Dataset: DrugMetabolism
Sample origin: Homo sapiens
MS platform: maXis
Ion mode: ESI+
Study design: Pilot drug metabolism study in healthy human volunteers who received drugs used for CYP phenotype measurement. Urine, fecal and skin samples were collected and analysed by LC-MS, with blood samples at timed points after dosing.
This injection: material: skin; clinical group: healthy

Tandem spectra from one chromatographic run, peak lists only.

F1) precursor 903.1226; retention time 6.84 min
strong, over 15%:
901.609	903.124
weak, up to 15%:
117.093	175.131	186.118	389.281	563.369	899.202	899.620	899.709	899.946	900.147	900.627	901.153

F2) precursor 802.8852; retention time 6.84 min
strong, over 15%:
802.885
weak, up to 15%:
99.073	115.072	117.086	175.132	232.112	233.173	291.217	351.225	438.286	496.329	525.349	800.932	801.240

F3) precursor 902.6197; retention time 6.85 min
strong, over 15%:
902.622
weak, up to 15%:
115.069	244.163	505.343	563.410	603.060	737.453	737.515	899.134	899.631	899.686	899.773	900.140	900.646

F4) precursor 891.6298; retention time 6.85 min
strong, over 15%:
81.027	117.086	175.132	215.146	273.189	331.214	387.232	621.416	679.457	737.504	795.545	887.595	888.101	888.608

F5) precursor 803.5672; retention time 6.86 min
strong, over 15%:
117.088	801.568	803.555
weak, up to 15%:
99.076	101.093	166.125	175.130	186.121	233.172	273.186	447.298	563.378	801.232	801.919

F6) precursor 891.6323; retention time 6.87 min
strong, over 15%:
99.076	157.119	175.132	186.124	215.146	244.165	273.187	331.230	621.420	737.502	853.585	887.597	888.098	888.604

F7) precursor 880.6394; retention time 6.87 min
strong, over 15%:
99.076	108.080	115.071	117.087	157.120	166.128	175.129	195.145	204.154	217.101	233.173	262.194	291.222	349.260

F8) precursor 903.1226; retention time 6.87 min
strong, over 15%:
901.611	903.123
weak, up to 15%:
87.039	186.124	233.173	534.376	545.364	737.497	795.542	895.793	900.137	900.585	900.646	901.146

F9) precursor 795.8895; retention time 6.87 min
strong, over 15%:
99.076	117.086	380.241	409.266	438.284	447.291	467.306	467.814	525.347	554.371	554.870	612.425	621.423	737.503

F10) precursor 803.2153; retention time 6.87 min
strong, over 15%:
117.087	175.132	801.578	803.220
weak, up to 15%:
108.080	115.075	157.120	186.123	233.174	262.202	291.217	447.291	467.311	801.231

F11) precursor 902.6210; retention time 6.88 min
strong, over 15%:
902.622
weak, up to 15%:
157.101	159.134	233.172	331.214	505.339	563.381	619.408	621.413	679.453	795.540	899.633	900.142	900.647

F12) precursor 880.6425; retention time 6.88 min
strong, over 15%:
99.075	108.080	115.070	117.087	137.105	166.127	175.132	195.149	204.151	233.174	262.193	291.217	320.234	407.300

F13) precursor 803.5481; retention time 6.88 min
strong, over 15%:
117.086	801.904	803.554
weak, up to 15%:
87.039	99.076	108.081	115.073	175.131	213.127	233.177	496.337	621.421	737.502	801.560

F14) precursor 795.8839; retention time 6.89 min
strong, over 15%:
117.089	175.132	186.121	438.290	447.294	467.308	496.331	496.836	525.350	554.876	563.377	621.415	641.939	679.451

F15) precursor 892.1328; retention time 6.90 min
strong, over 15%:
117.087	157.118	175.132	186.123	215.143	244.165	273.186	302.207	447.295	563.378	621.420	679.454	888.101	888.607

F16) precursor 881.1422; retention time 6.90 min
strong, over 15%:
87.038	99.076	101.094	108.081	115.072	117.087	137.105	157.119	166.124	175.131	204.152	217.107	233.173	291.220

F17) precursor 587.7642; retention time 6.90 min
strong, over 15%:
87.037	99.077	108.082	115.071	117.087	137.103	166.128	175.129	291.220	407.304	558.023	586.050
weak, up to 15%:
157.123	251.041

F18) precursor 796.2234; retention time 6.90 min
strong, over 15%:
117.087	166.127	175.131	186.122	267.176	380.250	389.251	409.265	438.291	467.309	467.817	496.329	525.350	583.387

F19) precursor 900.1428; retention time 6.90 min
strong, over 15%:
157.117	175.132	244.161	273.186	331.238	505.321	561.339	564.387	679.424	679.457	795.542	892.121	897.668	900.146

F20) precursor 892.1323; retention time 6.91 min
strong, over 15%:
99.077	101.092	117.088	175.130	186.122	215.144	244.166	273.185	302.206	331.230	360.245	563.379	621.423	888.101

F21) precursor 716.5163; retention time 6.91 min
strong, over 15%:
115.113	117.086	173.151	185.132	214.154	231.197	243.174	272.195	285.866	301.216	369.264	713.557	714.553
weak, up to 15%:
429.271

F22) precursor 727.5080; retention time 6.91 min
strong, over 15%:
725.590	727.509
weak, up to 15%:
115.104	117.073	301.722	440.229	543.379	664.461	685.433	724.591	725.034	725.486	725.735	725.823

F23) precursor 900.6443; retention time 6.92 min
strong, over 15%:
87.038	157.102	186.122	233.173	273.185	331.217	447.290	505.341	621.423	679.479	737.513	796.559	853.575	900.646

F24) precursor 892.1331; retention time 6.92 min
strong, over 15%:
117.088	175.132	186.123	215.143	233.175	244.167	273.187	302.206	331.228	360.249	563.377	621.417	679.462	795.549

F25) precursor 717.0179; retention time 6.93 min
strong, over 15%:
81.026	115.108	117.087	173.151	175.133	185.133	214.155	231.193	243.177	272.197	291.215	301.219	429.283	713.541

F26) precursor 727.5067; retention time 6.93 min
strong, over 15%:
725.592	727.507
weak, up to 15%:
99.075	133.091	173.113	173.159	185.130	309.288	329.187	389.250	487.326	725.025	725.526	725.834

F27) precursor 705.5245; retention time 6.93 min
strong, over 15%:
101.092	115.108	117.089	137.103	173.150	175.131	233.176	365.135	366.140
weak, up to 15%:
99.083	116.111	157.118	203.166	283.261

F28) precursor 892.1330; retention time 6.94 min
strong, over 15%:
117.089	186.123	215.145	233.176	244.165	273.186	302.209	331.228	389.261	447.296	563.379	621.416	679.459	737.505

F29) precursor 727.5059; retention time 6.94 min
strong, over 15%:
727.508
weak, up to 15%:
117.086	173.147	214.157	231.194	233.175	289.250	301.215	724.821	725.024	725.150	725.519	725.591	725.836

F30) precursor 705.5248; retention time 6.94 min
strong, over 15%:
99.076	108.083	115.108	117.088	173.151	175.131	231.195	233.170	365.135	366.145
weak, up to 15%:
101.093	115.069	118.090	133.083

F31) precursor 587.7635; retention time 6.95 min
strong, over 15%:
87.038	108.082	117.088	137.104	157.119	175.131	195.149	233.175	291.220	349.259
weak, up to 15%:
115.066	166.124	558.023	586.034

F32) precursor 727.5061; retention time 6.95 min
strong, over 15%:
727.508
weak, up to 15%:
115.108	173.154	185.136	214.153	309.288	608.384	685.444	686.442	706.666	723.615	725.028	725.537	725.846

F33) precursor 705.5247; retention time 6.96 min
strong, over 15%:
101.092	115.108	117.088	173.150	175.131	176.134	233.174	365.137	366.134
weak, up to 15%:
116.113	145.119	157.122	234.182	291.213

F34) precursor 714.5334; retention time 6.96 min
strong, over 15%:
81.026	115.107	117.087	173.152	175.131	185.135	214.155	231.191	233.176	243.173	272.195	311.221	429.272
weak, up to 15%:
101.089

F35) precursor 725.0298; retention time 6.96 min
strong, over 15%:
117.086	173.152	175.136	214.155	231.194	311.220	439.204	495.265	552.335	607.389	608.394	663.450	664.455	725.029

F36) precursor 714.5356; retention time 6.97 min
strong, over 15%:
81.026	115.107	117.088	173.152	185.132	214.154	231.194	243.176	272.195	301.216
weak, up to 15%:
174.154	175.132	233.175	330.250

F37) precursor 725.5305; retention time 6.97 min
strong, over 15%:
115.110	173.152	214.155	243.172	272.196	503.356	551.338	607.390	663.454	664.458	665.457	685.447	722.563	725.528

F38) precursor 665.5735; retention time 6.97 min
strong, over 15%:
495.271	551.329	607.393	608.389	663.450	665.573
weak, up to 15%:
283.260	337.110	351.173	365.138	439.203	496.273	552.330	663.555

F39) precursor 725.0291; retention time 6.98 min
strong, over 15%:
173.153	214.154	233.176	243.174	607.401	608.389	663.453	664.461	725.027
weak, up to 15%:
117.089	123.076	231.191	551.327	722.558

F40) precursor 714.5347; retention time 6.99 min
strong, over 15%:
81.026	115.108	117.087	173.152	185.131	214.153	231.194	233.173	243.175	272.197	330.241	429.277
weak, up to 15%:
174.154	301.223

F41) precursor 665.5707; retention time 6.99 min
strong, over 15%:
495.266	607.393	663.450	665.569
weak, up to 15%:
175.129	247.241	254.044	283.257	325.196	327.080	423.008	439.197	551.332	608.393

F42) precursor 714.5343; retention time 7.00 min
strong, over 15%:
81.026	115.106	117.088	173.152	185.132	214.154	231.195	233.171	243.177	272.200
weak, up to 15%:
118.089	311.216	330.237	429.285

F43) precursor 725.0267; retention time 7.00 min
strong, over 15%:
117.090	173.151	185.131	214.154	243.178	272.202	301.219	429.280	607.390	608.410	663.455	664.462	685.429	725.027

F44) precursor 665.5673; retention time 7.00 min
strong, over 15%:
551.332	663.461	665.568
weak, up to 15%:
276.035	325.195	327.083	384.136	439.205	440.210	495.268	552.346	607.396	608.400	662.460

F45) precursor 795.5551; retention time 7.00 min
strong, over 15%:
117.087	175.132	186.124	215.143	233.168	267.172	305.872	409.266	438.286	467.309	467.811	496.331	525.353	795.543

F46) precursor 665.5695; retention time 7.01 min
strong, over 15%:
663.461	665.571
weak, up to 15%:
118.090	125.125	269.264	312.302	337.106	365.130	495.266	496.276	551.326	559.035	607.392	609.382

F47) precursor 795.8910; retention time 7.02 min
strong, over 15%:
117.087	157.120	233.172	247.830	273.184	305.873	380.241	389.250	409.267	438.288	467.310	496.331	554.370	612.413

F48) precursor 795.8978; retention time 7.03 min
strong, over 15%:
99.076	117.088	157.120	186.124	233.174	267.173	273.184	351.224	409.265	438.286	467.305	496.330	554.376	612.411

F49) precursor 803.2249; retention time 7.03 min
strong, over 15%:
175.130	233.174	803.220
weak, up to 15%:
99.076	101.091	108.080	117.087	157.120	195.149	261.130	438.292	525.357	801.228	801.564

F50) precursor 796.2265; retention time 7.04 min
strong, over 15%:
87.038	117.087	175.130	186.123	233.175	247.830	351.225	409.271	438.288	467.308	505.334	525.350	554.373	583.396

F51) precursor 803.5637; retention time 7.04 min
strong, over 15%:
99.076	117.087	175.132	233.172	801.230	801.570	803.555
weak, up to 15%:
115.073	157.118	166.126	186.123	525.353	737.500	801.907

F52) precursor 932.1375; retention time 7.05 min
strong, over 15%:
928.660	932.140
weak, up to 15%:
87.041	118.098	156.109	267.169	273.184	389.253	447.284	505.335	563.371	929.160	929.654	930.175

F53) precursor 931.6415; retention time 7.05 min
strong, over 15%:
931.643
weak, up to 15%:
87.038	99.076	186.134	233.179	273.188	679.445	877.505	921.654	928.162	928.644	929.163	929.643	929.688

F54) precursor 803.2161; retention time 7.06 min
strong, over 15%:
117.087	801.564	803.218
weak, up to 15%:
99.075	137.102	175.132	186.125	233.175	291.214	349.258	505.346	641.430	737.501	801.226

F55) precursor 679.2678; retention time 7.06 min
strong, over 15%:
337.104	365.136	366.139
weak, up to 15%:
195.150	253.131	338.108	339.115	365.068	365.192	487.255	659.474	677.421	677.531	677.575

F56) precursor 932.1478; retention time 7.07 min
strong, over 15%:
929.164	929.668	930.638	932.141
weak, up to 15%:
186.120	244.169	349.257	505.339	707.454	737.496	853.538	911.631	930.159	930.525

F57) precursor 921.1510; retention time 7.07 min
strong, over 15%:
99.077	117.088	175.131	233.174	264.179	273.186	302.209	371.239	389.253	563.381	621.430	916.612	917.124	917.625

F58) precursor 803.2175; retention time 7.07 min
strong, over 15%:
803.219
weak, up to 15%:
87.040	99.075	101.092	115.071	117.087	175.130	195.144	233.174	349.261	505.334	563.375	801.243	801.585

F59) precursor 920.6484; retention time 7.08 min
strong, over 15%:
99.075	117.085	159.135	175.132	186.123	244.166	273.185	302.203	331.231	447.302	621.415	916.615	917.122	917.615

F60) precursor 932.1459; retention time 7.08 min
strong, over 15%:
929.168	930.639	932.144
weak, up to 15%:
87.040	175.131	186.118	253.137	621.418	737.515	911.624	928.650	929.657	930.159	930.474

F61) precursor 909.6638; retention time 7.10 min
strong, over 15%:
87.039	99.073	101.092	108.081	117.088	137.103	157.118	166.130	175.129	233.175	262.193	291.216	309.224	541.404

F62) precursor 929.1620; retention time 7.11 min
strong, over 15%:
157.102	157.122	186.123	389.241	563.388	621.424	737.502	795.544	796.556	853.611	854.613	911.632	925.615	929.165

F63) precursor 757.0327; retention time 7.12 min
strong, over 15%:
754.565	755.051	757.030
weak, up to 15%:
81.025	117.088	133.080	183.110	195.143	214.150	233.161	524.846	597.438	753.604	754.054

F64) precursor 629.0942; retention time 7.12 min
strong, over 15%:
117.084	629.088
weak, up to 15%:
87.037	99.077	186.125	248.161	290.163	291.174	300.042	409.261	423.190	625.494	626.012	627.501

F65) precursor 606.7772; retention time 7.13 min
strong, over 15%:
99.076	108.081	115.073	117.087	137.103	157.122	166.125	175.131	233.176	261.131	365.140	367.273
weak, up to 15%:
87.037	101.090

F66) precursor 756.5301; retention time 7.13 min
strong, over 15%:
756.528
weak, up to 15%:
115.087	186.127	233.174	302.214	368.062	401.240	438.290	554.366	557.011	737.548	753.613	754.044	754.551

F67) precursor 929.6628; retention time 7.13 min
strong, over 15%:
157.122	186.124	273.189	302.210	389.219	505.331	563.373	620.411	621.417	622.413	679.450	737.498	795.540	929.665

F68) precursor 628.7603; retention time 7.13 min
strong, over 15%:
175.131	193.771	203.092	563.369	625.037	628.761
weak, up to 15%:
213.118	228.811	261.135	328.179	359.196	365.140	447.292	474.287

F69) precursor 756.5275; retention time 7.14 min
strong, over 15%:
756.530
weak, up to 15%:
101.094	115.108	117.090	173.154	247.830	364.254	367.267	409.272	445.226	753.486	753.571	754.048	754.556

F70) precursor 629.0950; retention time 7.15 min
strong, over 15%:
117.086	629.093
weak, up to 15%:
99.075	137.106	174.075	194.106	232.110	233.168	291.149	319.179	320.244	447.288	502.824	611.658

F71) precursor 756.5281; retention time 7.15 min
strong, over 15%:
756.528
weak, up to 15%:
173.156	214.154	215.159	231.156	243.173	267.171	272.191	301.222	301.716	429.277	746.033	754.052	754.553

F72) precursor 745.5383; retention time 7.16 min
strong, over 15%:
81.027	101.091	115.108	117.088	137.101	166.129	173.151	175.131	185.131	214.153	231.196	233.173	243.175	272.196

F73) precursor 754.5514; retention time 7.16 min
strong, over 15%:
81.025	115.107	117.088	173.151	175.131	214.151	231.211	233.172	247.822	273.185	352.212	751.525	751.606	754.557

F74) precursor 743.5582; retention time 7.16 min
strong, over 15%:
81.026	115.073	115.108	117.087	173.150	175.131	185.132	214.154	231.195	233.174	243.176	272.195
weak, up to 15%:
186.130	487.323

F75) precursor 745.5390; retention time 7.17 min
strong, over 15%:
81.025	115.071	115.107	117.087	173.152	174.153	175.129	185.133	214.154	231.192	233.174	243.175	272.197	301.719

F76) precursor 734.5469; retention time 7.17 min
strong, over 15%:
99.079	115.106	117.088	166.128	173.151	175.133	231.190	232.180	233.173	291.219	407.306	732.539
weak, up to 15%:
87.042	234.177

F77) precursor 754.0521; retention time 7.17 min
strong, over 15%:
115.072	115.107	117.089	173.149	185.132	231.193	243.173	272.695	301.221	371.232	576.531	751.507	751.611	752.073

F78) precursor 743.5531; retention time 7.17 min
strong, over 15%:
81.026	99.075	108.082	115.108	117.088	173.152	175.132	185.131	214.155	231.198	233.172	243.177	272.203	289.239

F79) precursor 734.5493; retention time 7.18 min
strong, over 15%:
115.107	117.088	173.151	175.132	233.175	291.215
weak, up to 15%:
87.039	99.076	101.091	115.070	174.151	231.195	349.260	421.240

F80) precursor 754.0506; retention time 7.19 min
strong, over 15%:
81.027	115.108	117.090	118.092	173.150	214.159	272.198	330.748	448.285	574.886	603.427	622.008	751.583	754.051

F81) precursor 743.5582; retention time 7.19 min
strong, over 15%:
81.027	115.108	117.087	173.151	175.126	185.135	214.153	231.192	233.170	243.178	272.194	289.235	301.222	677.480

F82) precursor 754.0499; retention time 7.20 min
strong, over 15%:
151.107	173.153	214.157	754.044
weak, up to 15%:
121.107	173.115	195.153	231.195	234.175	273.211	325.210	356.281	411.363	689.968

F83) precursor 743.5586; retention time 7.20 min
strong, over 15%:
81.026	115.108	117.086	173.152	175.132	185.132	214.151	215.161	231.194	243.175	272.195	301.216	359.258	429.278

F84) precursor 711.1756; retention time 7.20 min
strong, over 15%:
99.076	108.081	159.134	175.130	365.138	366.139	707.600	708.568	708.593
weak, up to 15%:
137.102	176.134	195.147	447.291	505.333

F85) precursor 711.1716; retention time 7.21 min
strong, over 15%:
108.082	117.089	157.097	166.128	175.132	195.148	195.803	206.142	215.148	233.176	365.132	366.142	447.304	708.577

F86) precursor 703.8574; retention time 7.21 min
strong, over 15%:
108.084	115.073	117.088	175.130	365.135	366.140
weak, up to 15%:
87.035	99.076	101.092	157.122	166.125	204.179	233.178	292.220

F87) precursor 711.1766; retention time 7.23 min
strong, over 15%:
99.077	108.080	117.089	137.103	166.124	175.131	215.152	233.173	253.845	365.134	366.141	505.341	563.379	707.576

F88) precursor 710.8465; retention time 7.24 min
strong, over 15%:
87.038	108.083	115.071	117.087	137.104	157.121	166.128	175.132	215.148	233.173	365.138	366.141	367.148	389.234

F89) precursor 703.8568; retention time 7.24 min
strong, over 15%:
87.039	117.088	166.128	175.137	233.174	291.218	365.137	366.138
weak, up to 15%:
108.081	115.071	137.103	157.120	195.149	224.168

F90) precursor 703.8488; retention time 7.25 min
strong, over 15%:
108.084	115.071	117.087	137.107	157.120	166.127	175.132	233.172	262.190	365.135
weak, up to 15%:
101.090	159.135	291.214	309.224

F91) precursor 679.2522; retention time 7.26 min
strong, over 15%:
337.106	338.107	365.136	366.140
weak, up to 15%:
101.088	189.157	339.123	367.140	405.049	497.233	517.990	539.329	677.472
